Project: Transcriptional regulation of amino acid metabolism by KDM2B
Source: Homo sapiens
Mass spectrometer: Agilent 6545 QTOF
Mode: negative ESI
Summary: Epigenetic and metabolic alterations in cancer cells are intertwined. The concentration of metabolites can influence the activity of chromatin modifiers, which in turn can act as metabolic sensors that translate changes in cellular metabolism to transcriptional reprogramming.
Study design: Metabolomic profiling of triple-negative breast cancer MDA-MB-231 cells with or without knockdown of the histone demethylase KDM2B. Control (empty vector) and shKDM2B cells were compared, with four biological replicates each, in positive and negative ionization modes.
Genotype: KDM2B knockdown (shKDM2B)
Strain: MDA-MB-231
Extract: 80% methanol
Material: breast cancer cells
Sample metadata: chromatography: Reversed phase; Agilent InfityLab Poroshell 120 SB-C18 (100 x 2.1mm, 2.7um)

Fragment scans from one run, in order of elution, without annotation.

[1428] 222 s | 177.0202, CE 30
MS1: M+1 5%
78.957(58) 100.008(13) 101.003(100) 131.015(7)
133.031(4) 141.867(13) 146.026(26) 158.925(19)
175.004(19)

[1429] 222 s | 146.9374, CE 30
52.088(43) 54.731(50) 65.587(49) 66.617(46)
68.790(53) 77.964(50) 78.555(54) 94.956(53)
95.379(47) 102.947(100) 114.698(50) 133.575(48)

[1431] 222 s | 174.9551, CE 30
72.992(5) 75.007(7) 100.008(20) 101.004(52)
118.965(7) 130.943(14) 145.028(16) 146.026(27)
146.959(100)

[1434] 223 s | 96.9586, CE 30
78.957(100) 79.956(4) 96.958(87)

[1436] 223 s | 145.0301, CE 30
87.024(23) 101.004(25) 130.965(6) 145.030(100)

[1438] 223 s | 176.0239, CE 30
78.957(50) 100.008(33) 101.003(100) 118.965(4)
131.015(9) 145.028(9) 146.026(61) 146.961(31)
158.924(20) 174.009(5)

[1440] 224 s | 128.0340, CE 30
64.635(30) 71.461(46) 109.053(28) 114.622(29)
128.034(100)

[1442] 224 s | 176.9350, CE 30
78.957(49) 100.008(14) 101.004(100) 131.015(5)
133.029(5) 141.867(11) 146.026(34) 158.925(17)
175.004(18) 176.935(23)

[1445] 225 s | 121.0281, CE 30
52.623(4) 68.626(3) 72.966(4) 85.829(4)
121.028(100)

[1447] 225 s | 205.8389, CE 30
75.007(7) 101.004(10) 117.034(5) 125.872(76)
131.014(14) 155.866(4) 157.862(100) 159.008(43)
160.841(36) 161.044(5) 161.849(59) 176.970(9)
197.792(5) 205.840(6)

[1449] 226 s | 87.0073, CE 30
66.006(23) 71.673(48) 79.987(20) 87.007(100)

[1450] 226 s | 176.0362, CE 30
78.957(45) 100.008(27) 101.004(100) 131.014(8)
146.026(48) 146.960(9) 158.925(19) 176.034(7)

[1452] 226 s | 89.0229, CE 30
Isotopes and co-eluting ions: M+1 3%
60.992(2) 71.012(4) 72.992(2) 87.007(2)
89.023(100)

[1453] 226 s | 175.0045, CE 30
72.992(7) 75.007(5) 100.007(28) 101.004(43)
118.965(8) 130.943(11) 145.029(15) 146.026(34)
146.959(100)

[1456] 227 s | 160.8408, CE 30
57.033(5) 59.012(4) 71.879(5) 72.992(6)
99.043(11) 100.008(19) 101.004(81) 116.927(4)
160.840(100)

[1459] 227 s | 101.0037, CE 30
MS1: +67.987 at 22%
54.341(7) 55.931(6) 57.033(7) 57.277(6)
69.352(5) 71.689(13) 76.689(6) 78.217(6)
101.004(100)

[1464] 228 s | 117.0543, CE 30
59.012(77) 70.994(64) 73.028(100) 84.929(30)
99.924(53) 117.055(33)

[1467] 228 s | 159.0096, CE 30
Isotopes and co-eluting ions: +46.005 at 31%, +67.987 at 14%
57.033(1) 63.036(1) 71.976(2) 72.992(3)
85.096(1) 97.064(4) 100.008(11) 101.003(19)
130.982(4) 159.010(100)

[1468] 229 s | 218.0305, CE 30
69.948(12) 87.005(5) 100.008(3) 101.004(5)
112.984(7) 131.012(2) 173.025(2) 187.109(2)
218.031(100)

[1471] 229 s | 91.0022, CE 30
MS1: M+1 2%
52.033(39) 55.787(36) 63.855(37) 71.390(100)

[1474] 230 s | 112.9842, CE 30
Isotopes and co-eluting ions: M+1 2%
68.994(100) 112.983(6)

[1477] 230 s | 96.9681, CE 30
78.957(100)

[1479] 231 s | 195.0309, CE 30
61.009(19) 89.004(33) 96.968(8) 116.999(16)
119.014(5) 130.991(30) 152.070(8) 160.840(100)
164.037(7) 190.999(12) 193.015(13) 195.033(11)

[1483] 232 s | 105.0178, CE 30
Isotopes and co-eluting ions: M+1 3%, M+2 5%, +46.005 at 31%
59.012(12) 67.852(11) 72.992(46) 87.577(11)
94.718(11) 100.737(11) 105.018(100)

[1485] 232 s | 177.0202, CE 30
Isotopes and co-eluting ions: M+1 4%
78.957(46) 92.995(5) 100.008(12) 101.004(100)
131.014(7) 133.029(5) 146.026(29) 158.925(17)
175.004(22)

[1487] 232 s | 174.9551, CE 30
72.992(11) 75.008(10) 100.008(32) 101.004(67)
118.965(8) 131.014(10) 145.029(23) 146.026(39)
146.959(100)

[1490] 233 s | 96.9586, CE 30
78.957(100) 96.958(93)

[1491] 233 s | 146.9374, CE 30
57.000(100) 59.329(78) 67.125(83) 72.965(80)
101.004(98) 107.543(83) 117.214(81)

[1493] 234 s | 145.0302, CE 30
53.792(5) 71.280(9) 87.024(25) 101.004(21)
102.840(6) 145.030(100)

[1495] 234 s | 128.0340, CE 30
52.903(25) 54.142(33) 69.799(26) 71.675(59)
110.332(29) 128.034(100)

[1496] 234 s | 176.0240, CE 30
78.957(45) 100.008(25) 101.004(100) 131.014(5)
145.029(10) 146.026(50) 146.959(29) 158.925(14)
174.007(5)

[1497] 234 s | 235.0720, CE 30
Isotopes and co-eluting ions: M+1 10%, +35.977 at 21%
58.993(9) 72.007(12) 87.924(14) 103.000(42)
103.919(32) 130.064(76) 144.044(10) 146.061(21)
146.937(13) 174.055(100) 175.059(7) 190.051(53)
191.014(12) 217.997(7)

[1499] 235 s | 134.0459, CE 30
98.972(6) 107.035(19) 112.938(7) 134.047(100)

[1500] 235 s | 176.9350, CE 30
78.957(44) 92.994(4) 100.008(14) 101.004(100)
113.001(4) 131.014(5) 141.867(9) 146.026(30)
158.925(16) 175.004(15) 176.935(22)

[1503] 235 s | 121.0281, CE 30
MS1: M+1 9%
52.783(4) 63.918(3) 69.163(4) 71.705(7)
83.819(4) 118.595(4) 121.028(100)

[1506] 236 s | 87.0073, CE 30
71.962(34) 73.877(33) 78.812(32) 87.007(100)

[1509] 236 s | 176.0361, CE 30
75.007(4) 78.957(44) 100.008(28) 101.004(100)
131.014(8) 133.031(5) 145.028(6) 146.026(50)
146.959(11) 158.925(14) 174.009(5) 176.034(7)

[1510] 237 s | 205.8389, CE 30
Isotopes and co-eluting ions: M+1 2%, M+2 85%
71.090(14) 75.007(11) 101.004(16) 125.872(68)
130.017(7) 131.014(23) 157.862(100) 159.006(54)
160.840(29) 161.024(10) 161.849(49) 162.982(9)
176.970(6) 205.840(8)

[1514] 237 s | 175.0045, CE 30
100.008(25) 101.004(40) 117.035(4) 118.965(9)
130.943(9) 145.028(14) 146.026(36) 146.959(100)

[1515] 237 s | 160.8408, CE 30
57.033(7) 72.992(9) 99.043(7) 100.007(20)
101.004(83) 116.927(4) 125.872(4) 157.862(4)
160.840(100)

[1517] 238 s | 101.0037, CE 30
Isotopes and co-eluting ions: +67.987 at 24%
50.239(6) 51.490(7) 57.033(15) 71.879(11)
101.004(100)

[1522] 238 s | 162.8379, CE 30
72.007(2) 72.969(3) 87.005(3) 95.019(3)
101.004(4) 103.020(3) 118.991(17) 125.872(3)
133.029(5) 147.044(10) 157.862(3) 162.838(100)

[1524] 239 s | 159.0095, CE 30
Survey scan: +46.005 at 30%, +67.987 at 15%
57.033(12) 71.975(2) 78.957(2) 97.064(22)
100.008(12) 101.004(21) 114.987(3) 130.982(12)
141.866(3) 159.010(100)

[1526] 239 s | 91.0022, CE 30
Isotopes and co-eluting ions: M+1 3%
54.136(87) 67.180(96) 72.537(100)

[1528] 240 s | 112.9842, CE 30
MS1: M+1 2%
68.994(100) 112.984(5)

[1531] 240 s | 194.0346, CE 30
61.009(32) 89.003(74) 92.928(19) 116.999(41)
118.030(15) 119.015(11) 130.991(54) 146.026(17)
158.845(100) 160.842(12) 162.838(29) 164.037(17)
190.004(15) 190.999(19)

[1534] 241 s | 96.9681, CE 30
78.957(100)

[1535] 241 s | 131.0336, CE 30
54.979(27) 72.964(27) 87.044(100) 92.119(23)

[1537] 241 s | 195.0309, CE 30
89.003(5) 130.991(4) 160.840(100)

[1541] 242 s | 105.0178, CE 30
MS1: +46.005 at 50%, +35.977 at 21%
72.992(53) 87.924(14) 105.018(100)

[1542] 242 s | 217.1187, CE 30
127.868(5) 130.085(29) 143.117(8) 159.857(5)
187.108(100) 188.111(6) 217.118(35)

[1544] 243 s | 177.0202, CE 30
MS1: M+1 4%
78.957(45) 100.008(11) 101.004(100) 131.014(6)
141.867(15) 146.026(24) 158.925(16) 175.004(19)

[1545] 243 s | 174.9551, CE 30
72.992(7) 75.008(7) 100.008(21) 101.004(46)
118.965(9) 130.942(9) 145.028(16) 146.026(23)
146.959(100)

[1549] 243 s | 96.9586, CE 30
78.957(97) 96.958(100)

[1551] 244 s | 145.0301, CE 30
87.024(25) 95.076(7) 100.007(8) 101.004(22)
145.030(100)

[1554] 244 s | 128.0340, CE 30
54.028(46) 56.026(53) 110.129(57) 128.034(100)

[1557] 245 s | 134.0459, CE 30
63.257(7) 67.359(7) 71.138(6) 71.456(14)
79.998(7) 100.344(6) 107.035(14) 113.162(7)
134.047(100)

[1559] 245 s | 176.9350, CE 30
78.957(40) 92.994(5) 100.008(16) 101.004(100)
131.015(7) 141.867(10) 146.026(23) 158.925(15)
175.004(20) 176.934(22)

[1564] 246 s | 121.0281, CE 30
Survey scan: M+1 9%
50.848(4) 72.697(4) 76.129(4) 107.633(4)
121.028(100)

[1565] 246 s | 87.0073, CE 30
54.196(20) 68.335(25) 87.007(100)

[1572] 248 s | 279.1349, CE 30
107.049(5) 115.086(73) 119.048(12) 130.087(4)
163.039(10) 173.092(12) 180.065(15) 235.146(25)
244.131(7) 279.134(100)

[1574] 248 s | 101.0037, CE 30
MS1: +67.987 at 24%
66.026(7) 77.965(6) 101.004(100)

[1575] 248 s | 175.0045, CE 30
75.007(5) 100.008(23) 101.004(35) 118.965(9)
130.942(9) 145.029(13) 146.026(26) 146.959(100)

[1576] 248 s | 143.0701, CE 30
74.045(65) 86.027(100) 87.007(76) 93.979(62)
97.064(76) 134.915(71) 143.070(69)

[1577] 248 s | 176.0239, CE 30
78.957(43) 100.008(26) 101.004(100) 131.014(7)
145.028(6) 146.026(45) 146.959(36) 158.925(14)
174.009(7)

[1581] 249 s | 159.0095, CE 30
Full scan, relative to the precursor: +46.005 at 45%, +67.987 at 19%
57.033(3) 71.905(3) 74.092(2) 97.064(6)
100.007(12) 101.004(21) 114.987(2) 130.982(12)
141.867(2) 159.010(100)

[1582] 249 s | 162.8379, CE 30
58.993(2) 87.005(6) 92.995(3) 101.004(6)
103.020(6) 103.919(3) 118.991(13) 120.044(3)
133.029(4) 147.044(12) 161.024(3) 162.838(100)

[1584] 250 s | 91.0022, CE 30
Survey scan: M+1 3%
83.541(100)

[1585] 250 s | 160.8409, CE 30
57.033(4) 58.993(4) 72.992(5) 87.007(4)
99.044(10) 100.008(13) 101.004(68) 116.927(3)
132.980(4) 157.862(3) 160.840(100)

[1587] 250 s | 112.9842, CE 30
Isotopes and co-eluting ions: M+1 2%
68.994(100) 112.984(5)

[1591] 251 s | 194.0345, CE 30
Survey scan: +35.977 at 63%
61.009(37) 88.007(28) 89.003(71) 90.932(12)
92.928(26) 116.002(15) 116.999(41) 130.991(48)
134.026(11) 146.026(25) 158.845(100) 162.838(12)
190.999(25) 192.020(12)

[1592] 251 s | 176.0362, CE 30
78.957(43) 100.008(31) 101.004(100) 131.015(9)
145.028(4) 146.026(48) 146.959(14) 158.925(15)
174.007(6) 176.036(6)

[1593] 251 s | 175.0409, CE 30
72.992(4) 100.007(24) 101.004(32) 118.965(5)
130.943(7) 145.029(9) 146.026(33) 146.959(100)
175.041(51)

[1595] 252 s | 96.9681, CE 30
78.957(100) 79.956(4)

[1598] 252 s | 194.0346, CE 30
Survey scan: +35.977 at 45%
89.003(7) 130.991(4) 160.840(100)

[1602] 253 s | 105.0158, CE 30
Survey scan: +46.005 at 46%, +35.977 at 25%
62.574(13) 63.373(15) 70.769(46) 72.992(44)
105.018(100)

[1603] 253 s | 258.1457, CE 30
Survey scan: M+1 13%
70.028(4) 101.004(4) 127.049(4) 130.086(75)
143.118(9) 146.937(5) 165.020(5) 174.997(4)
196.145(21) 197.128(19) 214.156(4) 221.842(6)
241.119(9) 258.148(100)

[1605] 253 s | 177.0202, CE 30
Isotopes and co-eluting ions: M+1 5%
78.957(45) 92.995(4) 100.008(13) 101.004(100)
113.001(5) 131.015(8) 141.867(12) 146.026(22)
158.925(16) 175.004(18)

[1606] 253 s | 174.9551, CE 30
72.992(4) 100.008(19) 101.004(37) 118.965(6)
130.943(7) 145.029(10) 146.026(18) 146.959(100)

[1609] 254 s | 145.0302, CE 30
82.940(4) 87.024(17) 101.004(19) 145.030(100)

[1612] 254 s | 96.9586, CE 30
78.957(97) 96.958(100)

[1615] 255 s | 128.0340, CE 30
64.010(44) 68.076(40) 114.036(45) 128.034(100)

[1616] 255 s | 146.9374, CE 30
67.026(51) 72.966(59) 102.947(100) 124.131(53)

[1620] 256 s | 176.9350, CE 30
78.957(41) 100.008(13) 101.004(100) 131.013(7)
141.867(16) 146.026(26) 158.925(19) 175.004(21)
176.935(21)

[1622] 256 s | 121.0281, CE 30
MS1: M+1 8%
58.994(4) 70.953(7) 93.076(4) 101.098(4)
121.028(100)

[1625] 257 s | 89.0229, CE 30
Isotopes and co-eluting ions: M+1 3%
59.012(4) 60.992(2) 68.768(2) 85.562(2)
89.023(100)

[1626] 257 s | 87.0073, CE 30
57.133(16) 59.606(17) 71.321(48) 87.007(100)

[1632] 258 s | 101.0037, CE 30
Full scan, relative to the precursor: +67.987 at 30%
62.243(7) 66.578(7) 70.671(7) 72.203(13)
84.049(7) 96.824(6) 101.003(100)

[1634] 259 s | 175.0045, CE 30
100.007(18) 101.004(34) 118.965(8) 130.943(6)
145.028(9) 146.026(24) 146.959(100)

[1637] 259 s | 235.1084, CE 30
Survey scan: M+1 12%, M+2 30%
58.993(6) 87.924(4) 88.039(95) 91.054(5)
99.055(34) 102.004(6) 103.000(20) 103.919(12)
146.937(6) 174.092(6) 235.108(100)

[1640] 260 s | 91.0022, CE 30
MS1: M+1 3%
50.199(43) 54.158(46) 68.918(51) 71.980(100)
74.154(51) 84.036(53)
